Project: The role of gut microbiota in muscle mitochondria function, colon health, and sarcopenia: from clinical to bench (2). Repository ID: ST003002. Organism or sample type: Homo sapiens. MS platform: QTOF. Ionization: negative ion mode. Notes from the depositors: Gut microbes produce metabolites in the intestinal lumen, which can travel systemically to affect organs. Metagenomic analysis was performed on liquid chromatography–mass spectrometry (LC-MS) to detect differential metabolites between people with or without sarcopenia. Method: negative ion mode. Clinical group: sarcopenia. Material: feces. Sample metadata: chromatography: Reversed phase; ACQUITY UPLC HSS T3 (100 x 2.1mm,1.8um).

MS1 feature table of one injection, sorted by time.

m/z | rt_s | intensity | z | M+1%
315.253 | 488 | 7.5e2 | - | -
159.939 | 488 | 2.9e2 | - | -
137.892 | 488 | 2.9e2 | - | -
520.263 | 489 | 4.5e2 | - | -
78.959 | 489 | 3.5e2 | - | -
899.511 | 489 | 4.3e2 | - | -
578.179 | 489 | 2.8e2 | - | -
558.209 | 489 | 2.8e2 | - | -
496.219 | 490 | 6.3e2 | - | -
536.230 | 490 | 5.1e2 | - | -
602.198 | 490 | 3.0e2 | - | -
160.935 | 490 | 2.9e2 | - | -
277.769 | 491 | 3.4e2 | - | -
244.199 | 491 | 5.0e2 | - | -
213.149 | 491 | 3.2e2 | - | -
247.892 | 492 | 4.5e2 | - | -
143.991 | 492 | 3.2e2 | - | -
211.946 | 492 | 1.1e3 | - | -
240.924 | 492 | 3.2e2 | - | -
284.931 | 492 | 3.2e2 | - | -
255.196 | 493 | 3.5e2 | - | -
216.854 | 493 | 3.4e2 | - | -
257.212 | 494 | 3.1e2 | - | -
189.861 | 494 | 4.4e2 | - | -
119.947 | 494 | 3.7e2 | - | -
650.865 | 494 | 3.5e2 | - | -
500.911 | 494 | 2.7e2 | - | -
199.170 | 495 | 4.8e2 | - | -
159.939 | 495 | 3.5e2 | - | -
457.246 | 495 | 3.6e2 | - | -
473.287 | 496 | 9.8e2 | - | -
487.272 | 496 | 4.2e2 | - | -
279.233 | 496 | 4.2e2 | - | -
197.962 | 496 | 4.1e2 | - | -
279.767 | 496 | 3.2e2 | - | -
101.925 | 497 | 3.1e2 | - | -
576.187 | 497 | 1.1e3 | - | -
531.201 | 497 | 5.8e2 | - | -
516.148 | 497 | 5.2e2 | - | -
884.518 | 497 | 4.6e2 | - | -
555.221 | 497 | 4.5e2 | - | -
511.232 | 497 | 3.8e2 | - | -
518.145 | 497 | 3.2e2 | - | -
539.243 | 497 | 3.0e2 | - | -
635.486 | 497 | 2.9e2 | - | -
554.122 | 498 | 1.1e3 | 1 | 25
552.125 | 498 | 1.1e3 | - | -
573.194 | 498 | 7.2e2 | - | -
392.187 | 498 | 4.6e2 | - | -
575.190 | 498 | 3.6e2 | - | -
850.607 | 499 | 4.7e2 | 1 | 78
770.861 | 499 | 3.9e2 | - | -
534.190 | 499 | 3.2e2 | - | -
132.900 | 500 | 1.1e3 | - | -
781.559 | 500 | 8.3e2 | - | -
549.281 | 500 | 9.5e2 | - | -
137.892 | 500 | 9.0e2 | - | -
535.307 | 500 | 5.7e2 | - | -
117.020 | 500 | 4.3e2 | - | -
534.266 | 501 | 8.5e2 | 1 | 56
494.294 | 501 | 8.1e2 | 1 | 47
378.249 | 501 | 6.3e2 | - | -
573.326 | 501 | 5.3e2 | - | -
599.175 | 501 | 4.7e2 | - | -
597.176 | 501 | 4.3e2 | - | -
892.587 | 501 | 4.1e2 | 1 | 85
435.329 | 501 | 1.1e3 | - | -
895.660 | 501 | 1.1e3 | - | -
534.303 | 501 | 8.8e2 | - | -
171.139 | 501 | 7.1e2 | - | -
518.338 | 501 | 6.8e2 | - | -
498.324 | 501 | 5.8e2 | - | -
351.230 | 501 | 4.6e2 | - | -
872.671 | 501 | 3.3e2 | - | -
576.253 | 502 | 6.0e2 | - | -
143.991 | 504 | 3.1e2 | - | -
195.933 | 506 | 5.3e2 | - | -
60.988 | 506 | 3.5e2 | - | -
229.181 | 506 | 2.9e2 | - | -
241.793 | 506 | 7.2e2 | - | -
257.819 | 506 | 6.2e2 | - | -
244.199 | 506 | 4.1e2 | - | -
145.865 | 506 | 3.6e2 | - | -
59.015 | 507 | 6.0e2 | - | -
255.821 | 507 | 6.3e2 | - | -
277.770 | 507 | 2.9e2 | - | -
219.845 | 508 | 6.4e2 | - | -
243.790 | 508 | 4.4e2 | - | -
422.266 | 508 | 1.0e3 | - | -
192.958 | 508 | 5.4e2 | - | -
186.158 | 508 | 3.0e2 | - | -
452.277 | 509 | 1.0e3 | - | -
465.302 | 509 | 3.2e2 | - | -
480.235 | 509 | 3.0e2 | - | -
159.939 | 509 | 2.9e2 | - | -
449.325 | 509 | 7.7e2 | - | -
143.868 | 509 | 3.7e2 | - | -
457.246 | 509 | 2.4e2 | - | -
573.326 | 510 | 6.6e2 | - | -
549.282 | 510 | 5.3e2 | - | -
